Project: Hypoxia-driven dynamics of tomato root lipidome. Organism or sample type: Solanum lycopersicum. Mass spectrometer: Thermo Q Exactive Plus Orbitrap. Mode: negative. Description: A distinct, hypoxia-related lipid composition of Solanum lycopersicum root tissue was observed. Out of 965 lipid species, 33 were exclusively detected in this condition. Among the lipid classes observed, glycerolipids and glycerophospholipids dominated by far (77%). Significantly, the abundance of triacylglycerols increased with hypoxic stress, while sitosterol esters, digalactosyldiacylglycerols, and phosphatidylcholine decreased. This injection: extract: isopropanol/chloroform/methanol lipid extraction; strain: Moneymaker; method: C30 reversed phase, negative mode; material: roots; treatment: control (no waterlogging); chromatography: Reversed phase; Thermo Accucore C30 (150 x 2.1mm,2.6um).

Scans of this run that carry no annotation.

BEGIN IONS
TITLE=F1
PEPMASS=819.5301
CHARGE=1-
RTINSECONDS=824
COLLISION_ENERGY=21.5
819.5299 999
91.0618 54
488.1483 18
774.2539 18
163.0327 15
276.0794 14
END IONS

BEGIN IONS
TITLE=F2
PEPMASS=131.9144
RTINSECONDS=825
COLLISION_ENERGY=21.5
115.9194 999
100.9321 65
99.9243 55
END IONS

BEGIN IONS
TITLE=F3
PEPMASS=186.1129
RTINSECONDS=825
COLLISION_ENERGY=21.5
186.1128 999
125.0959 616
158.8919 221
142.8971 189
169.0855 40
144.0065 37
END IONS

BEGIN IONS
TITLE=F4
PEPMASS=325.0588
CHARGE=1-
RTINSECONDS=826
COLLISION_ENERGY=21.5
325.0589 999
162.0247 288
163.0326 156
69.9722 19
END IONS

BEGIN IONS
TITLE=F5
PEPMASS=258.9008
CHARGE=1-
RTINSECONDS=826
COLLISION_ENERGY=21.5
200.8582 999
99.9243 51
END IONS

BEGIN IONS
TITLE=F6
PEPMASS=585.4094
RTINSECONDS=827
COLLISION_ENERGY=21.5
163.0324 999
65.0496 625
557.4137 437
69.9829 302
69.9872 133
147.0555 125
65.0464 82
65.0437 82
END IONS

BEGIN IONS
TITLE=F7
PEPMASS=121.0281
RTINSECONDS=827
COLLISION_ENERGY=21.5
121.0282 999
94.0284 68
END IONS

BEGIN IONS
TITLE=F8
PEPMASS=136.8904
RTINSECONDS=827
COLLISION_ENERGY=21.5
136.8906 999
93.0331 471
55.0661 33
98.1334 30
90.9491 28
73.9244 27
END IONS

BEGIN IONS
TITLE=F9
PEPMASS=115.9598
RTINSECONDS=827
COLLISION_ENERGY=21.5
99.9243 999
115.9600 53
END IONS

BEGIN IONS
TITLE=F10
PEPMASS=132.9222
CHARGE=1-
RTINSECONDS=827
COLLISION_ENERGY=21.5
115.9193 999
132.9222 194
100.9321 82
END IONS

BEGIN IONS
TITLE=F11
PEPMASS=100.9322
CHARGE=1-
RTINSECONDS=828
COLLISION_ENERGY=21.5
100.9322 999
70.8981 24
END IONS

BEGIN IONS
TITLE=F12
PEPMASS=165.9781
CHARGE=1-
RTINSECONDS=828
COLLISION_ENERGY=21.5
165.9781 999
134.0052 10
57.9744 7
END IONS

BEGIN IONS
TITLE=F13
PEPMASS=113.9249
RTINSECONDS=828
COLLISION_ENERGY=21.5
113.9249 999
68.9942 619
69.9976 571
97.9300 129
END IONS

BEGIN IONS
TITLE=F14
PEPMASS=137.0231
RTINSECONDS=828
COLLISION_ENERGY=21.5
93.0330 999
137.0233 995
70.8933 380
70.8868 112
106.0319 93
84.9609 83
56.9911 77
END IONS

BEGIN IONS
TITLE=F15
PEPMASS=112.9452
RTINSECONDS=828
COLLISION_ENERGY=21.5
68.9942 999
END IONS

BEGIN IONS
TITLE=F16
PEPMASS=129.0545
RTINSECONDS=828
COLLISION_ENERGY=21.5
84.9835 999
85.0280 868
99.9242 693
79.0842 382
END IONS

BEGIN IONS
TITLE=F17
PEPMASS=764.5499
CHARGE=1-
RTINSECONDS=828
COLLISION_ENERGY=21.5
704.5239 999
241.2171 724
255.2329 233
277.2170 172
307.2654 65
480.3082 47
END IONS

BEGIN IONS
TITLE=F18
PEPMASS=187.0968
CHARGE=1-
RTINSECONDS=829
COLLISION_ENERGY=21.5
187.0969 999
125.0958 520
159.8929 125
158.8923 107
143.8976 71
142.8971 60
126.0999 39
169.0854 30
99.9248 29
END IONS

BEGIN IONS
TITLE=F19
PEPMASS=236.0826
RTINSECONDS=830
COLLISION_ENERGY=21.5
178.0402 999
176.0241 786
71.1026 534
103.9188 281
174.0095 268
91.9300 257
236.0843 187
146.9371 148
213.8938 112
87.9236 104
115.0388 101
69.0253 92
93.1056 92
END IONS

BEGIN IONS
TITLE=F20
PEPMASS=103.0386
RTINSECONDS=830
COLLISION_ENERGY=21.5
57.0332 999
59.0487 360
103.0387 359
100.9244 155
79.0893 116
END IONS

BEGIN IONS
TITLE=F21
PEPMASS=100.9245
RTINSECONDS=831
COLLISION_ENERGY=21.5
100.9246 999
57.0330 63
99.0645 34
89.0727 34
END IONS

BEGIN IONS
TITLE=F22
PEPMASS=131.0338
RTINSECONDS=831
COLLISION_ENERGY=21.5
113.9248 999
87.0437 728
131.0341 314
99.9247 302
85.0644 176
83.0230 145
81.8893 124
END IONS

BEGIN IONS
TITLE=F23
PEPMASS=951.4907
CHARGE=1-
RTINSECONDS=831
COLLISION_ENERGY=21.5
149.9358 999
193.9259 754
146.9222 374
147.9202 250
192.9283 222
90.9321 118
91.9299 97
END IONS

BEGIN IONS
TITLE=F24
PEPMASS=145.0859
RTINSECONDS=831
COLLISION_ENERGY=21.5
115.9194 999
100.9322 354
83.0487 143
101.0593 131
116.9194 116
70.9464 95
145.0858 88
101.9324 55
116.9269 44
99.9244 44
END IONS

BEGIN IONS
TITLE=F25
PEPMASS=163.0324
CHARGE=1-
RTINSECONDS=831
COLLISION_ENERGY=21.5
163.0323 999
119.0489 172
118.9910 144
149.9937 47
END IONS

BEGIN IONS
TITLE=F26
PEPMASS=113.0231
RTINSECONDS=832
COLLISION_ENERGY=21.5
68.9942 999
END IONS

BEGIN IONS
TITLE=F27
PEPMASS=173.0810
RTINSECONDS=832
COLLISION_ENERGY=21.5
173.0810 999
111.0802 635
59.0123 131
115.9194 131
116.9272 118
99.9243 95
129.0907 68
127.1118 64
130.9976 49
END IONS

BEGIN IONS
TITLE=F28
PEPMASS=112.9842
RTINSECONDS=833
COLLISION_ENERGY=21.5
68.9942 999
112.9842 99
END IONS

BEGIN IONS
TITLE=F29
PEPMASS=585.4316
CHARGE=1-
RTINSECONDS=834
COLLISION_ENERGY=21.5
585.4312 999
65.0496 55
261.2220 9
65.0459 7
413.7127 6
END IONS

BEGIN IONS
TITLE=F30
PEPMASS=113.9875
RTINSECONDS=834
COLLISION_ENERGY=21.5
68.9943 999
69.9976 884
113.9876 163
97.9299 129
END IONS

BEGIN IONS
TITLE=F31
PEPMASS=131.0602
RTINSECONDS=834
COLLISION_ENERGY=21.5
131.0603 999
113.9248 156
87.0437 121
85.0647 31
86.9822 25
END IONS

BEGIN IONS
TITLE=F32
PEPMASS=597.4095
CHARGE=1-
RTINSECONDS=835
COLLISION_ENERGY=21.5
597.4091 999
68.9909 677
163.0324 484
245.0750 282
569.4137 108
68.9951 107
162.0246 72
579.3989 58
147.0555 56
306.1990 35
583.9636 32
499.3312 29
END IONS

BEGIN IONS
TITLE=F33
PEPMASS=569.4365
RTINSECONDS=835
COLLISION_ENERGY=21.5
569.4370 999
507.4465 18
564.1403 18
54.9685 18
492.4211 17
236.9695 17
197.0410 15
END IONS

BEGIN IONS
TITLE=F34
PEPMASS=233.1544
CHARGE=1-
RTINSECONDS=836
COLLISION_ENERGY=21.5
233.1542 999
83.0489 15
73.0217 12
159.0652 9
219.1019 9
117.9518 9
END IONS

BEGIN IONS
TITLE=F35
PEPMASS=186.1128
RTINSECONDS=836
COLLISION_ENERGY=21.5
186.1128 999
125.0958 555
158.8921 91
172.8416 50
142.8968 43
183.9252 42
51.9461 42
140.1743 39
END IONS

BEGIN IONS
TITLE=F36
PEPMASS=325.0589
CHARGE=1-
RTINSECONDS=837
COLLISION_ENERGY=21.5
325.0588 999
162.0247 319
163.0325 157
END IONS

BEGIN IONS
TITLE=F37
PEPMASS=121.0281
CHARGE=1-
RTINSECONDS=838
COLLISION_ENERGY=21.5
121.0282 999
70.4111 297
70.4069 77
107.1497 54
51.3335 50
51.1549 42
END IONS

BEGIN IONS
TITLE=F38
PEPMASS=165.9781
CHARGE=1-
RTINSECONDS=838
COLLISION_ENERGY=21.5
165.9781 999
134.0059 9
57.9745 8
END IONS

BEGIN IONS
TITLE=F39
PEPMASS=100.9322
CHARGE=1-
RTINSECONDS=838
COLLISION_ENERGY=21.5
100.9322 999
71.0470 60
END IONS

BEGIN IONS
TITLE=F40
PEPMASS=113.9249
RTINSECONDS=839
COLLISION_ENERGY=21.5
113.9249 999
69.9976 702
68.9943 700
97.9299 159
59.0487 66
104.1225 54
101.8544 45
END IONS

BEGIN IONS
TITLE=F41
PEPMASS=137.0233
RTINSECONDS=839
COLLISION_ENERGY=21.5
93.0330 999
137.0234 995
108.0204 119
130.9094 100
90.1116 96
END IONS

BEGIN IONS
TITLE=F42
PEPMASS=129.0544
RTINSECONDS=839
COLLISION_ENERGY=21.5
85.0279 999
84.9835 889
END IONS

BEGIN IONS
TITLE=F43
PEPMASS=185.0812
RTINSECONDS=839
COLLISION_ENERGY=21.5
141.0909 999
156.8937 838
185.0803 707
140.8985 448
125.0958 259
123.0802 210
52.9877 130
72.0562 117
END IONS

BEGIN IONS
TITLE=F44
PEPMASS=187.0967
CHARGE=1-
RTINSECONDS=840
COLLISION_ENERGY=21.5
187.0969 999
125.0959 442
159.8928 101
143.8980 87
142.8967 61
158.8920 48
169.0865 33
70.0897 23
END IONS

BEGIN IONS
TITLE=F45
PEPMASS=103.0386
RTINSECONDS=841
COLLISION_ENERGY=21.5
57.0331 999
103.0389 395
59.0487 317
END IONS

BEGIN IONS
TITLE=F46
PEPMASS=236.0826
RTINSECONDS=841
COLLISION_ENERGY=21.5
178.0401 999
176.0246 753
103.9188 259
219.1846 240
174.0087 218
236.0826 194
91.9299 145
215.7697 106
END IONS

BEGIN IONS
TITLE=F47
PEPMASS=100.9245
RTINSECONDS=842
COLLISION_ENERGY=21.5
100.9246 999
57.0331 61
64.9730 49
95.1171 48
57.0073 44
END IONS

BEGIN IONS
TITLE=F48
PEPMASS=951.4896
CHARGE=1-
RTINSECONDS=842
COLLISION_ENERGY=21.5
149.9357 999
193.9259 839
146.9223 368
192.9282 267
147.9200 261
70.8937 112
90.9320 105
91.9299 98
148.9379 60
70.8895 53
END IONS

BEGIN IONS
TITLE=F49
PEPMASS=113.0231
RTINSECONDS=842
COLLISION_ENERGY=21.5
68.9942 999
END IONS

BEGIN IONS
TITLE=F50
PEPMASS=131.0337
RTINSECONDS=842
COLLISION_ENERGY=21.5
68.9847 999
113.9251 321
87.0436 226
68.9806 218
131.0337 134
85.0645 112
74.0531 54
69.0328 48
108.0564 45
END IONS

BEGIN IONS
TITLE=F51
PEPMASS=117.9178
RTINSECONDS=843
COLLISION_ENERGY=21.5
99.9243 999
117.9179 418
100.9245 167
END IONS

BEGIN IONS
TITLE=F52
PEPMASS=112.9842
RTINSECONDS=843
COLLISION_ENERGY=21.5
68.9942 999
112.9842 91
END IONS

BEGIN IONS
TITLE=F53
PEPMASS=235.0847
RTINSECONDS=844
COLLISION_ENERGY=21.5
145.0154 999
146.9583 542
90.9321 439
128.9841 359
173.0109 341
106.9272 317
102.9321 284
103.9194 232
61.9229 186
END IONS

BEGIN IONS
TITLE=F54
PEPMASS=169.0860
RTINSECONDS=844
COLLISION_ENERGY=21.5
68.9170 999
125.0958 644
68.9213 623
169.0857 327
125.0594 97
71.0485 77
97.0643 72
102.0726 63
66.9100 53
END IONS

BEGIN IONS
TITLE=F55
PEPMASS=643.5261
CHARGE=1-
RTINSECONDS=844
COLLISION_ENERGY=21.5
112.9842 999
68.9944 103
END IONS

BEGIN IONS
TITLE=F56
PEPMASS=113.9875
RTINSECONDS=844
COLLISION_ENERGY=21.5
68.9942 999
69.9976 881
113.9878 170
97.9297 99
END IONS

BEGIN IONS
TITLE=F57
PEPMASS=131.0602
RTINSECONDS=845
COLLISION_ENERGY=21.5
131.0603 999
87.0436 130
113.9248 129
71.0110 114
99.9246 47
85.0649 43
80.9135 23
END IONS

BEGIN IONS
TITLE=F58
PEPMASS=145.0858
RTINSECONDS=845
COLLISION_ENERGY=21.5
115.9194 999
100.9322 365
101.0596 130
83.0487 118
116.9195 104
99.9244 77
145.0858 67
99.0801 56
101.9321 40
END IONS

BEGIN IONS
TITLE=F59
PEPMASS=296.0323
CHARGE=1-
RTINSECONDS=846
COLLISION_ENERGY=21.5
296.0321 999
263.0602 39
152.0178 36
END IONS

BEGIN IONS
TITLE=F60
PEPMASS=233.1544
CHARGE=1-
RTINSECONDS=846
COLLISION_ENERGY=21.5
233.1541 999
68.9851 209
83.0487 15
END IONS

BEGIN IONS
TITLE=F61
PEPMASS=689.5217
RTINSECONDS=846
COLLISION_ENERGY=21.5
158.9745 999
253.2173 487
254.2205 373
115.9194 317
100.9322 184
255.2320 128
256.2365 112
END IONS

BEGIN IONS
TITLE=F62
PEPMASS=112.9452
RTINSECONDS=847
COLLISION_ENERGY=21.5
68.9942 999
END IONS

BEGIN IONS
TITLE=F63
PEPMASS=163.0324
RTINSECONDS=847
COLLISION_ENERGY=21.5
163.0321 999
118.9913 225
119.0488 144
158.8550 48
112.9416 45
END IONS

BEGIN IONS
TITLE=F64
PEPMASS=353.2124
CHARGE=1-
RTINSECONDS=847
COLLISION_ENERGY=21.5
353.2118 999
284.9277 38
199.8051 35
137.9842 33
53.0115 30
END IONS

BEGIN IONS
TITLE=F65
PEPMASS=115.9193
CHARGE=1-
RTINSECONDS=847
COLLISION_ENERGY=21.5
115.9194 999
99.9243 113
END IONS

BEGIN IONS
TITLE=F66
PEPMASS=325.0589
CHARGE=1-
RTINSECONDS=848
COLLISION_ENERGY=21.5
325.0589 999
162.0246 301
163.0324 156
END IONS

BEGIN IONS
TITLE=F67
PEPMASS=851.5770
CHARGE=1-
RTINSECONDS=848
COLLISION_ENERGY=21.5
163.0325 999
805.5748 112
END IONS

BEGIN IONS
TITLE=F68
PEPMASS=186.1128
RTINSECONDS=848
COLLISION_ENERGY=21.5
69.0485 999
186.1126 978
125.0960 740
158.8922 103
END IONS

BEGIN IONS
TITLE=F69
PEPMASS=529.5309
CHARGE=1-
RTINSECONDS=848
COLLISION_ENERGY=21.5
529.5330 999
266.2488 119
499.5228 60
270.2820 46
244.2654 38
240.2333 37
241.2164 34
497.5087 27
282.2449 26
481.5094 11
305.3197 10
223.2070 9
273.2920 7
474.0073 6
END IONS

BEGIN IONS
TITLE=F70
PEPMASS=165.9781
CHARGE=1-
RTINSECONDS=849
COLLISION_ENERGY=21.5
165.9781 999
134.0055 11
57.9745 6
END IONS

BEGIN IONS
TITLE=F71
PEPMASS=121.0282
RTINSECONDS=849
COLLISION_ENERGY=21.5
121.0282 999
70.7837 192
94.0287 46
103.1978 34
60.4420 32
67.7644 30
END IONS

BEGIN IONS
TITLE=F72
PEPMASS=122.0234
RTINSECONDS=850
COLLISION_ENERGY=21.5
122.0235 999
94.0284 321
93.0295 86
END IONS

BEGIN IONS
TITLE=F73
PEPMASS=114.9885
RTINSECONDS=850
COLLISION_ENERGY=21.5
99.9244 999
68.9942 258
70.9619 166
97.9299 138
70.9577 53
END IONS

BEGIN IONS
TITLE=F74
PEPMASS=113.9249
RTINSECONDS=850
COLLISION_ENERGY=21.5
113.9249 999
68.9943 713
69.9976 690
97.9299 124
59.0487 31
END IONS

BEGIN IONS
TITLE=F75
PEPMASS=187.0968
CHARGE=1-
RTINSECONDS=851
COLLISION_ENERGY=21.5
187.0969 999
125.0959 489
159.8929 114
158.8922 90
142.8971 69
143.8976 46
169.0867 32
116.9282 27
END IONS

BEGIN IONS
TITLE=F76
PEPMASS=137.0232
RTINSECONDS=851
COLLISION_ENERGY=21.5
68.9196 999
137.0231 442
93.0331 409
END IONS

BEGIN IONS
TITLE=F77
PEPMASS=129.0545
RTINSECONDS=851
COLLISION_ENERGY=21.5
85.0281 999
99.9241 541
129.0546 534
84.9833 438
77.0387 297
53.9508 288
50.9874 265
END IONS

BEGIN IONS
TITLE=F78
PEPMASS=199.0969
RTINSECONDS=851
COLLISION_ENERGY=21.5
68.9553 999
199.0973 261
110.9417 258
155.1067 193
156.8933 79
137.0957 73
96.9245 73
153.0904 58
76.9574 40
END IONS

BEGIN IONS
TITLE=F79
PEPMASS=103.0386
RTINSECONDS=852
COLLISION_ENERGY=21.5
57.0331 999
59.0487 319
103.0386 298
100.9245 276
END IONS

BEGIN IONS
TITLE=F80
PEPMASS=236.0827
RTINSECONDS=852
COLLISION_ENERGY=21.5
178.0404 999
176.0248 851
103.9190 257
236.0821 255
91.9299 229
174.0085 223
107.9239 85
END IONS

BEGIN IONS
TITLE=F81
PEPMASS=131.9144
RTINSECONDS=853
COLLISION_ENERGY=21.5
115.9193 999
99.9240 75
100.9322 47
END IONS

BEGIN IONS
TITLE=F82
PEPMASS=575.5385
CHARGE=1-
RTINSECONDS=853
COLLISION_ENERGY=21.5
529.5329 999
END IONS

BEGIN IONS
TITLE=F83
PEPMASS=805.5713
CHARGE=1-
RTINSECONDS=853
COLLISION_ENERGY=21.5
163.0325 999
END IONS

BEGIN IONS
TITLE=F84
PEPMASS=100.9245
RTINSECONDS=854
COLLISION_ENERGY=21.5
100.9246 999
70.8928 69
END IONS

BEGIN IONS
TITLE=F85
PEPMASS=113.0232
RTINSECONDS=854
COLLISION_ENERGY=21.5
68.9942 999
END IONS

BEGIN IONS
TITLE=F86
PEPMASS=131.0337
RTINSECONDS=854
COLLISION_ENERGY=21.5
113.9249 999
87.0438 428
99.9246 285
131.0339 240
85.0643 211
80.9378 82
END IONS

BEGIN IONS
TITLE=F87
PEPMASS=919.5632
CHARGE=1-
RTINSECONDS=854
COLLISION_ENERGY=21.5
112.9842 999
68.9941 119
71.1586 69
71.1622 43
END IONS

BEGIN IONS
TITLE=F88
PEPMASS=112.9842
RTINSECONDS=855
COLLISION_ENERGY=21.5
68.9942 999
112.9842 102
68.9207 50
END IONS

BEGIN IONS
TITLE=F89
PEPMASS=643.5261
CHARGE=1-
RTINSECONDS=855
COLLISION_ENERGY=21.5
112.9842 999
68.9942 119
END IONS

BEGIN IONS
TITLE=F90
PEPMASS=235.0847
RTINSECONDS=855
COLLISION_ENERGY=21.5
145.0153 999
90.9319 693
146.9583 642
219.2440 355
103.9185 272
178.0398 248
106.9267 201
168.9668 178
END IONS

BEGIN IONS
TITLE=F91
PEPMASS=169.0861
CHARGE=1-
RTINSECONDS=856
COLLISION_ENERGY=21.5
125.0958 999
169.0865 494
125.0593 85
100.1085 77
END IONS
